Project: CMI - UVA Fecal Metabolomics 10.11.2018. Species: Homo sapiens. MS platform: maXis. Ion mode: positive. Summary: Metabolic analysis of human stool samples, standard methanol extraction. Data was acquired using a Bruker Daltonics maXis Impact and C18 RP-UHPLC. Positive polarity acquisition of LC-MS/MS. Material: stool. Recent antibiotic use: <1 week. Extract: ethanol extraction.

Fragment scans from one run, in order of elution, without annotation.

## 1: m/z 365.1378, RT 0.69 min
#mz;intensity %
365.1389;100
363.1687;8
362.7202;7
329.1686;13
311.1546;9
281.1479;9
264.1785;7
245.0665;12
233.0832;10
226.1180;6
219.0703;8
201.0634;11
188.0023;6
182.1156;9
182.0848;6
173.1293;6
162.0667;8
118.9234;8
109.0784;7
98.0579;8
97.0276;6
84.0460;11

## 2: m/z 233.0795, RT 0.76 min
#mz;intensity %
233.0822;100
208.9774;10
197.1190;5
191.0326;7
190.9632;14
187.1079;11
181.0422;6
165.0101;8
163.0284;9
162.9724;16
147.0013;8
144.9910;5
144.9598;8
131.0469;5
125.9865;7
118.9398;8
117.8471;6
115.0377;7
113.9668;6
100.9896;8
84.9589;33
83.0474;5

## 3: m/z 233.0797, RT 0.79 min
#mz;intensity %
233.0811;100
208.9748;6
193.0043;6
190.9575;4
185.0137;4
180.9807;6
174.9903;6
163.0286;5
162.9717;8
162.0081;4
157.9936;5
146.9965;6
145.0213;6
144.9569;8
143.9956;10
131.9736;9
129.0334;5
125.9857;6
113.9646;5
100.9910;7
87.0584;5
84.9597;23

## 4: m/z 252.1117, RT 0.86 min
#mz;intensity %
245.1403;16
227.0775;19
223.0571;22
191.0710;17
189.0392;16
184.9981;21
180.9763;16
175.9868;16
165.0116;20
163.9724;18
160.0679;16
146.0220;20
145.0175;35
136.0631;81
129.0665;16
128.9843;16
120.0822;57
117.0504;24
94.8710;16
86.0953;19
84.9593;100
83.0633;28

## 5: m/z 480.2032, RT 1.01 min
#mz;intensity %
346.1272;4
215.0368;4
215.0169;5
200.8917;4
191.0450;5
186.0754;4
167.0955;11
166.8719;4
166.0864;99
165.0429;4
158.0174;4
149.0595;7
140.0702;4
140.0056;5
139.8913;4
131.0500;9
121.0835;11
120.0816;100
120.0554;4
105.0341;4
103.0557;5
91.0524;5

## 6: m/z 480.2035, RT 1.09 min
#mz;intensity %
445.1872;3
302.0992;3
248.9616;3
233.0718;3
182.0098;3
167.0891;3
166.0871;92
166.0233;4
160.1269;4
147.0744;3
127.0513;4
123.0913;3
121.0853;14
120.0807;100

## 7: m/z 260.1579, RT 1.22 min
#mz;intensity %
243.1560;64
242.1605;69
214.1456;36
199.1199;30
197.1219;53
196.1507;33
191.9922;28
190.0202;29
186.0254;48
184.9935;33
177.0133;32
142.1216;63
141.9506;36
132.1265;29
132.1038;100
127.0226;31
101.0755;33
98.0962;33
93.0685;29
87.0329;54
86.0936;28
83.0464;31

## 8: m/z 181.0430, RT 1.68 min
#mz;intensity %
181.0426;10
177.9852;12
172.9728;15
165.0995;11
163.1149;14
163.0301;11
159.9683;50
157.9770;22
141.9602;91
139.9624;13
138.0279;12
137.0985;14
134.0913;10
131.9740;14
129.1014;12
123.0420;26
113.9648;31
111.9704;34
97.9692;100
96.9711;11
95.9740;31
84.9607;21

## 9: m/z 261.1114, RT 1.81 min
#mz;intensity %
261.1120;100
243.1369;18
242.1382;13
223.0460;17
215.1465;12
214.1423;32
212.0065;12
202.8762;13
197.1308;23
196.1355;11
172.9865;12
171.1051;12
171.0061;10
155.9754;15
150.0947;12
145.0747;20
137.9263;14
135.0779;13
131.0038;10
88.0387;12
87.0331;10
84.0481;10

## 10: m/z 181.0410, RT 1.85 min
#mz;intensity %
165.0913;14
163.0406;12
162.0911;12
159.9707;68
148.9799;11
147.9901;11
141.9589;100
139.9599;15
137.0654;15
136.1112;8
131.9724;13
124.0528;18
115.9826;9
114.9705;18
114.9578;12
113.9628;23
110.0696;12
97.9692;96
91.0402;10
88.9534;17
84.9602;18

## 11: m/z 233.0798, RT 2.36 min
#mz;intensity %
233.0811;100
214.1425;13
208.9785;24
197.1154;6
190.9658;9
189.0201;7
184.1016;7
180.0206;8
174.9943;9
169.0870;7
165.0105;9
155.0192;8
149.0229;8
146.9981;11
143.9976;6
128.9916;10
125.9883;7
117.0545;7
105.0358;20
102.9710;10
90.8819;7
84.9607;21

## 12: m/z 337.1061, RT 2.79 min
#mz;intensity %
337.1056;100
335.1388;5
300.1860;5
294.2152;5
293.0262;5
271.0490;4
269.0091;6
260.0868;5
242.0942;4
209.0791;4
193.1227;4
182.0806;4
180.0952;4
175.0992;4
167.0729;6
159.1170;7
142.1236;8
132.0791;4
114.0685;4
112.0865;7
86.0958;8
84.0795;6

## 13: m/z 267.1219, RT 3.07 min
#mz;intensity %
267.1224;100
265.1361;6
251.1274;7
249.1473;8
249.1152;11
209.1170;11
207.1035;6
181.0784;5
152.1340;5
149.0981;7
149.0632;6
139.0803;5
137.0969;7
129.0683;5
125.0585;5
122.1099;5
118.0440;5
109.0654;7
108.0875;7
107.0873;5
95.0856;7
81.0691;7

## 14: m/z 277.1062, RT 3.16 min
#mz;intensity %
277.1067;100
260.2008;6
253.0731;4
233.1855;5
232.1779;8
232.1342;8
211.1133;5
205.0992;5
194.0866;5
193.0857;5
192.0751;5
153.1328;4
147.0789;6
147.0397;4
143.0867;5
142.0690;6
121.0596;9
105.0350;11
99.0445;4
97.0639;6
95.0859;4
93.0669;5

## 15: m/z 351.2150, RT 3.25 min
#mz;intensity %
351.2130;100
349.1999;43
349.1668;15
301.0957;3
283.0789;4
250.1393;4
238.1254;5
233.1538;4
210.0967;4
203.1066;3
189.0634;4
187.1196;5
186.0905;4
176.1125;4
173.0163;3
155.1047;3
149.0636;7
137.0970;5
125.0916;4
124.0762;5
107.0037;3
95.0494;6

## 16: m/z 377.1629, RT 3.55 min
#mz;intensity %
295.0855;7
259.1051;6
258.1021;100
215.0220;9
206.0894;6
197.0830;5
197.0134;12
179.0019;14
160.9929;9
105.0333;5
83.0495;5

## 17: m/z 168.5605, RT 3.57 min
#mz;intensity %
166.0614;7
165.0400;5
165.0035;7
163.0272;5
157.0542;13
151.0302;5
150.0919;4
149.0176;9
133.0173;9
131.0020;25
123.9684;5
115.0045;9
114.9729;5
112.9943;6
110.0659;8
109.0722;7
106.0353;5
105.0340;100
100.9902;5
95.0484;12
77.0393;19

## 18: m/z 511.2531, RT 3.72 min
#mz;intensity %
511.2546;100
509.3555;6
509.2994;12
509.2336;7
508.3149;7
508.2349;8
491.2661;7
353.2265;6
352.1701;6
340.1771;5
339.2072;6
289.1550;7
283.1516;5
277.1928;7
231.1454;7
183.1045;8
133.1005;7
131.0861;8
125.0846;6
121.1017;5
97.0643;8
83.0864;8

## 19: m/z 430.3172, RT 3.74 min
#mz;intensity %
430.3198;100
428.2274;7
413.2341;7
377.2731;7
313.1013;7
291.1595;7
249.1470;6
245.1381;6
235.1235;7
209.1932;10
191.1776;6
190.1196;7
189.1119;5
153.0896;8
151.1114;8
145.0498;7
121.1019;13
118.0864;8
93.0694;9
91.0556;7
85.0267;5
83.0524;8

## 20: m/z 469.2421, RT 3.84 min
#mz;intensity %
469.2409;100
467.2327;7
466.2398;3
392.6716;3
304.1017;3
275.1129;4
261.1100;5
245.0714;3
237.1603;4
191.1105;3
189.0484;3
176.0789;3
147.1161;3
141.1317;3
140.1123;3
123.0838;3
98.0709;3
97.0684;4
96.0896;3
85.0610;3
84.0815;3
79.0538;3

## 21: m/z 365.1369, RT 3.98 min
#mz;intensity %
365.1384;100
363.2276;8
332.1096;7
319.1458;6
316.7878;5
274.1819;6
207.1359;6
205.1958;6
201.1622;5
201.1298;6
177.0924;5
173.0970;5
167.1028;6
159.1126;6
147.0110;6
145.1000;7
144.0831;5
123.0404;6
119.0873;6
117.0777;5
95.0833;5
85.0261;9

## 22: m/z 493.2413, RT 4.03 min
#mz;intensity %
493.2439;100
491.3671;7
491.2923;6
444.3127;7
381.1695;6
365.1908;6
328.9215;8
327.1590;7
324.2051;6
299.1371;7
283.1660;7
265.1494;7
247.0830;6
245.1505;10
223.1461;7
209.1155;12
191.1460;10
149.0566;7
147.1126;6
105.0681;7
85.0638;10
83.0834;10

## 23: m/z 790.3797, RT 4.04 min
#mz;intensity %
410.1671;13
409.1657;69
405.1971;4
404.2053;5
388.1837;24
387.1821;100
268.1240;3
267.1253;12
147.0658;12
129.0549;20
121.0651;25
111.0420;3
106.0750;5
105.0700;61
91.0384;5

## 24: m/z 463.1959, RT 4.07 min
#mz;intensity %
463.1989;100
461.3038;7
443.2676;17
442.2623;5
425.2587;6
298.1544;4
280.2708;7
255.1623;6
255.1273;5
239.0552;6
233.0832;7
227.1266;5
201.1578;4
180.1373;5
171.1041;4
165.0857;5
145.0987;7
143.0424;4
137.1130;5
123.0401;4
109.0649;6
97.1028;8

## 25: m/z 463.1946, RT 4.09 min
#mz;intensity %
463.1955;100
461.2487;8
460.3158;6
425.2606;6
337.0405;5
291.0981;7
264.2863;6
263.1188;6
227.1295;5
225.0739;6
177.1582;5
166.0931;8
163.0754;5
149.1397;5
149.0614;7
135.1183;6
135.0098;6
129.0760;6
121.1030;5
119.0815;5
109.0591;6
102.0906;5

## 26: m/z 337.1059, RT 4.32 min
#mz;intensity %
337.1064;100
335.2196;10
328.9099;1
327.6612;2
301.1816;2
295.2179;1
290.1709;1
253.1410;2
251.1169;1
248.1182;2
244.9927;1
235.0076;2
228.1163;2
215.1875;1
211.0674;2
205.0577;2
199.0634;2
193.1513;1
181.0565;1
175.1203;1
99.0838;2
86.0944;2

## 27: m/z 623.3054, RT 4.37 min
#mz;intensity %
623.3027;100
621.4255;4
621.3398;9
437.2132;6
435.2158;5
435.1932;4
307.1963;6
301.1841;4
299.1459;4
265.9493;4
259.1696;4
254.9237;6
246.9201;6
244.9291;4
243.1036;4
234.0828;4
227.1251;5
211.9598;4
211.0926;4
209.0794;12
133.1009;5
125.0946;4

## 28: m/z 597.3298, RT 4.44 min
#mz;intensity %
597.3371;21
595.3497;100
595.2908;15
594.3339;13
546.2324;7
463.2199;7
413.1251;6
409.2046;7
405.6789;8
336.2077;6
318.1793;7
301.1570;7
294.2055;6
253.1451;8
245.1443;10
227.1282;14
209.1164;10
209.0511;7
193.1155;7
162.1141;10
135.0804;7
109.1022;7

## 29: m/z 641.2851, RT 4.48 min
#mz;intensity %
641.2847;100
471.1892;6
453.1846;11
285.1013;4
264.0909;4
263.0829;25
246.0765;6
245.0712;43
241.0759;4
228.1309;4
227.1300;37
227.0598;44
213.1191;3
213.0446;4
209.0518;25
197.0462;4
191.0372;4
189.1151;4
181.0596;3
171.1013;7
153.0232;11
125.0968;11

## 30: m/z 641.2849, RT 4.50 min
#mz;intensity %
641.2849;100
639.3599;19
638.3513;11
453.1809;11
415.1681;9
335.2201;9
319.1111;11
301.1035;9
285.1059;13
283.0840;8
263.0834;33
246.0762;11
245.0710;57
227.1305;69
227.0620;41
209.1228;10
209.0511;29
173.0623;11
171.0328;9
163.0787;8
153.0918;10
125.0991;15

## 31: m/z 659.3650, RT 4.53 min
#mz;intensity %
657.4083;11
626.2957;12
623.3535;50
471.2587;23
454.2541;14
453.2495;59
416.2434;13
415.2327;48
397.2215;26
353.2007;19
345.1794;12
337.2374;11
335.2183;17
319.1936;12
284.1671;15
283.1515;14
228.1261;15
227.1339;100
171.1045;22
125.0957;37
97.1003;23
79.0552;20

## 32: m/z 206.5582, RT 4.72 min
#mz;intensity %
204.0529;3
200.9874;5
198.0108;4
197.0147;44
180.0081;5
179.0028;17
160.9915;14
117.0030;4
106.0354;20
105.0338;100
95.0505;8
77.0395;5

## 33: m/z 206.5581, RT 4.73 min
#mz;intensity %
199.9792;4
198.0188;10
197.0150;21
189.1308;3
181.9935;4
179.0047;20
165.0025;4
164.9635;3
161.9952;3
160.9920;10
152.9863;4
151.1359;4
147.9842;6
134.9881;5
133.9736;4
107.0846;6
105.0335;100
93.0713;5
82.0345;4
78.0418;4
77.0382;17
77.0049;5

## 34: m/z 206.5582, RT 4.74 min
#mz;intensity %
198.0130;4
197.0148;7
182.9974;3
180.0054;6
179.0031;16
177.0090;3
163.0295;4
161.9952;8
160.9895;12
158.0577;4
150.1065;5
107.0429;4
106.0371;8
105.0340;100
105.0094;4
95.0509;8
77.0413;5

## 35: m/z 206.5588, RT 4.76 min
#mz;intensity %
198.0182;17
197.0142;12
194.9698;11
178.9931;13
161.9933;6
161.0161;6
160.9886;21
152.9644;9
147.0665;6
120.9967;8
116.9880;7
116.9674;6
110.9417;8
106.0392;10
105.0340;100
102.9379;9
99.0437;6
97.8638;10
96.0527;6
93.0001;7
81.0335;10
77.0392;7

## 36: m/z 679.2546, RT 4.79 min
#mz;intensity %
677.3649;5
677.3110;5
637.2576;4
620.2263;4
619.2392;7
619.1757;4
547.3082;4
518.6833;4
469.0407;5
389.0894;5
372.2277;4
371.0809;4
367.1429;5
366.1387;21
365.1390;100
365.0800;5
339.1089;10
338.1082;14
337.1061;79
215.0189;5
118.0877;5
81.0703;7

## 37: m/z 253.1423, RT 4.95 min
#mz;intensity %
253.1440;100
241.9453;6
235.0906;7
219.1842;7
211.1453;7
205.0487;7
170.0402;7
162.0623;10
151.1112;13
150.1322;7
149.0927;6
143.0689;7
139.0756;6
137.0571;6
136.0855;8
135.1166;10
133.9749;6
131.0825;8
123.1221;8
95.0887;11
86.0992;6
85.0301;6

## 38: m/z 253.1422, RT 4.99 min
#mz;intensity %
253.1445;100
250.0732;10
232.1149;11
231.0616;9
209.1907;8
204.0518;9
190.0285;7
185.0867;12
179.1794;8
179.0553;8
168.0688;8
165.1282;8
163.0762;13
154.1246;9
152.1140;8
139.1150;11
119.0505;9
99.0440;7
95.0863;7
93.0695;18
87.0450;8
81.0703;13

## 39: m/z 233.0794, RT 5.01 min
#mz;intensity %
233.0815;100
215.0308;5
214.1167;11
200.0909;11
197.1170;7
197.0102;9
193.9691;11
183.0372;7
179.0000;10
175.0072;9
163.1156;10
155.9874;9
154.0030;11
115.0760;11
108.9874;14
105.0337;36
103.0276;9
84.9608;17
81.9599;10

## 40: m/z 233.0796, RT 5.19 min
#mz;intensity %
233.0779;100
213.0183;5
197.0133;8
163.0269;7
162.0140;5
160.0720;8
155.1104;5
155.0370;8
153.0077;8
137.0661;9
124.0111;9
123.9387;6
121.1012;3
119.0848;10
105.0332;11
95.0698;8
77.0399;7

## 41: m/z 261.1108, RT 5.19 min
#mz;intensity %
261.1088;100
256.0050;9
245.1455;7
232.1104;8
210.7973;13
207.1626;14
165.0464;12
156.1036;8
155.0401;8
146.9665;7
145.0162;5
141.0719;8
139.1144;9
139.0075;10
131.0848;14
115.9971;8
115.0428;10
105.0300;17
88.0727;11
79.0560;9

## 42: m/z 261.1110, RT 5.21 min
#mz;intensity %
261.1090;100
243.2108;10
236.9724;8
207.0089;8
206.0733;6
204.0306;9
201.8862;5
199.1063;10
194.0129;12
193.0393;11
177.0915;3
177.0405;11
164.0174;7
149.0968;10
148.0381;10
147.1132;6
143.0154;10
105.0346;8
96.0442;9

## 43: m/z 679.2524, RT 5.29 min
#mz;intensity %
366.1414;12
365.1380;61
338.1116;15
337.1064;100

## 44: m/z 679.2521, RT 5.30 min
#mz;intensity %
366.1420;10
365.1384;59
339.1108;4
338.1061;19
337.1052;100

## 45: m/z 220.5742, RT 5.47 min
#mz;intensity %
219.0177;5
217.0298;4
215.0262;23
197.0141;25
187.1176;5
179.0017;39
163.0784;26
162.1084;5
160.9902;13
156.0047;5
154.9893;5
149.9869;4
147.9863;11
138.9847;5
137.1411;5
132.9620;5
117.0010;7
106.0372;7
105.0341;100
95.0475;6
90.0484;5
77.0383;41

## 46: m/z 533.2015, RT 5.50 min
#mz;intensity %
521.1522;5
504.1410;4
503.1395;14
399.1164;6
363.1327;8
362.1291;100
301.1109;24
215.0236;6
197.0126;9
179.0027;10
163.0763;31
160.9925;13
105.0342;37

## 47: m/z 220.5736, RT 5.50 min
#mz;intensity %
218.0709;3
215.0245;20
207.0567;5
197.0157;24
179.0011;24
163.0774;7
160.9910;11
155.0385;3
132.9756;4
131.9842;3
112.9976;4
106.0361;6
105.0335;100
84.9587;3
81.0335;8
77.0376;12

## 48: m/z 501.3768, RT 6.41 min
#mz;intensity %
501.3794;100
499.2821;7
498.2813;22
484.2672;1
442.2204;2
436.1998;1
432.0511;1
369.2207;1
318.2085;2
315.2674;1
312.0898;2
301.1805;2
287.1520;2
251.1807;1
202.0136;1
195.0625;1
164.0810;1
160.1198;1
158.0823;2
107.0876;2
105.0694;4
85.1032;1

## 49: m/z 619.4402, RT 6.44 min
#mz;intensity %
619.4417;100
617.4059;3
617.3106;3
616.3995;2
541.9014;2
459.3774;2
413.9837;2
351.9663;2
349.3019;2
331.1221;2
328.3110;2
314.2877;2
306.9813;2
304.0772;2
279.1924;2
227.1308;2
217.1199;2
147.1194;3
133.0884;3
123.0420;2
122.0022;3
83.0854;2

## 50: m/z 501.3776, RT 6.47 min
#mz;intensity %
501.3745;100
499.8227;2
499.3574;6
499.2812;5
498.2702;11
465.9935;2
441.2041;2
413.2596;3
411.1902;2
354.2001;2
329.1288;2
312.1502;2
291.2032;2
283.1832;2
235.0647;2
209.1544;2
205.0153;2
177.9794;2
155.9890;2
141.0538;2
133.0945;2
105.0324;2

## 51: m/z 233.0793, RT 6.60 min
#mz;intensity %
233.0814;100
218.0629;16
211.0214;22
196.1396;12
191.1469;16
186.9909;14
186.0070;17
180.0831;17
170.0114;13
168.1064;18
160.9906;10
153.9357;11

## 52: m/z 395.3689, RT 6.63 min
#mz;intensity %
395.3736;100
300.0665;17
285.1779;13
247.2420;22
229.2024;15
227.1837;14
198.0237;15
185.1321;16
173.1319;16
154.9706;13
152.0424;14
151.1490;25
145.1005;22
135.1151;18
133.1055;24
123.0789;30
117.0702;22
97.1028;28
95.0930;15
94.0730;14
91.0518;15
81.0678;25

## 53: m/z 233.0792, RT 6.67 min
#mz;intensity %
233.0823;100
219.0902;7
215.0551;9
210.9909;8
210.0512;8
190.0086;8
188.1037;8
187.0029;7
174.0748;18
172.9460;6
166.1205;5
160.9061;10
155.9768;5
153.0198;7
133.9297;6
109.0397;8
106.9419;8
95.0865;7
83.0874;10

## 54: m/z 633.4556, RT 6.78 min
#mz;intensity %
633.4576;100
631.4178;11
630.8624;4
622.0490;4
542.6213;4
532.3809;4
480.2666;5
460.3627;4
439.0771;5
415.1875;5
351.3099;3
308.2664;3
307.2670;4
307.2328;5
305.1654;4
297.9718;5
291.1942;6
201.1605;4
182.9939;4
155.0681;4
133.0848;4
111.0440;4

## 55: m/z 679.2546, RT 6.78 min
#mz;intensity %
677.4834;100
676.3984;10
643.2589;7
639.3457;8
628.9795;6
482.4232;6
373.2501;7
366.1422;12
365.1386;93
338.1031;7
337.1082;48
317.2429;6
307.2585;9
277.2236;6
274.8363;6
249.1981;9
199.0895;6
180.0699;7
147.0787;6
120.0806;7
95.0870;6
81.0715;8

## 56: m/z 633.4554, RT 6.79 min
#mz;intensity %
633.4597;100
631.4156;10
631.2344;4
479.3652;5
414.2173;4
361.1965;5
344.9767;5
333.1632;4
321.1487;6
307.2738;4
270.2422;5
245.0295;4
226.1013;4
209.0771;5
203.0702;5
201.1102;5
179.1050;4
167.0726;4
135.0053;4
125.0978;6
113.0568;4
80.9480;4

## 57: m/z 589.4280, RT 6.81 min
#mz;intensity %
589.4311;100
587.3293;3
476.7860;2
465.4474;3
433.3135;3
433.2391;2
412.3691;2
353.2452;3
320.0791;3
317.0421;2
283.2125;4
279.1170;2
271.2007;3
263.2486;3
251.1239;5
250.9970;2
244.9861;2
205.2009;4
203.0603;3
177.1216;4
168.0871;4
134.0871;3

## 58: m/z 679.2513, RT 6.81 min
#mz;intensity %
677.4780;45
676.4404;9
648.3468;11
568.7514;10
536.8394;10
511.2378;10
480.7839;10
366.1361;20
365.1400;96
365.0823;12
363.1401;9
362.2517;9
338.1769;10
338.1148;20
337.1033;100
246.9115;9
230.1233;9
230.0481;10
227.1292;9
173.0259;12
133.0258;10
107.0848;10

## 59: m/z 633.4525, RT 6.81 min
#mz;intensity %
633.4547;100
631.4127;18
447.2157;10
340.2243;8
337.1088;9
333.1596;8
293.1411;7
281.1996;7
257.1139;9
249.0203;7
233.0760;7
222.9867;7
191.1503;8
185.0191;9
181.0099;6
177.1087;7
160.9718;9
141.9731;7
123.0424;7
117.9577;7
109.1031;8
85.0626;7

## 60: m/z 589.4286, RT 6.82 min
#mz;intensity %
589.4262;100
587.4088;8
586.4070;8
492.4813;7
415.2382;7
414.0683;7
409.1471;5
372.1896;5
345.2241;6
337.0735;6
327.0851;6
312.3122;5
307.2105;5
291.1884;5
251.1277;5
227.9616;5
217.2027;5
207.0643;5
166.0858;5
137.1003;4
109.0658;5
105.0685;5

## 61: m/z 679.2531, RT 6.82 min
#mz;intensity %
677.4609;17
676.4465;8
645.3859;7
463.2523;14
366.1437;17
366.0709;7
365.1366;35
363.3009;9
360.2130;7
338.1869;7
337.2362;6
337.1042;100
303.0798;6
279.2169;8
222.0584;8
214.9178;7
193.0541;8
122.1084;6
122.0664;7
101.0594;9
85.0635;7
82.0672;6

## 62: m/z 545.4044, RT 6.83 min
#mz;intensity %
545.4061;100
505.3021;4
487.2992;21
433.2827;4
432.2344;5
431.2383;13
419.2257;4
375.1750;7
337.1048;11
319.1190;18
309.2148;4
308.9719;3
302.0637;4
263.1343;3
263.0859;3
263.0506;20
239.1272;3
178.1379;4
177.1207;3
165.0895;3
163.0666;4
107.0848;3

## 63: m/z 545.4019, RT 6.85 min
#mz;intensity %
545.4042;100
543.3675;9
487.2892;21
452.5489;7
431.2340;18
377.1351;9
376.1410;9
375.1625;16
355.8651;8
346.1685;9
337.1047;9
307.2655;8
263.0482;17
234.1222;11
225.0560;8
222.0155;8
213.0827;8
209.1152;9
172.1161;7
133.0087;8
97.0682;8
89.0605;8
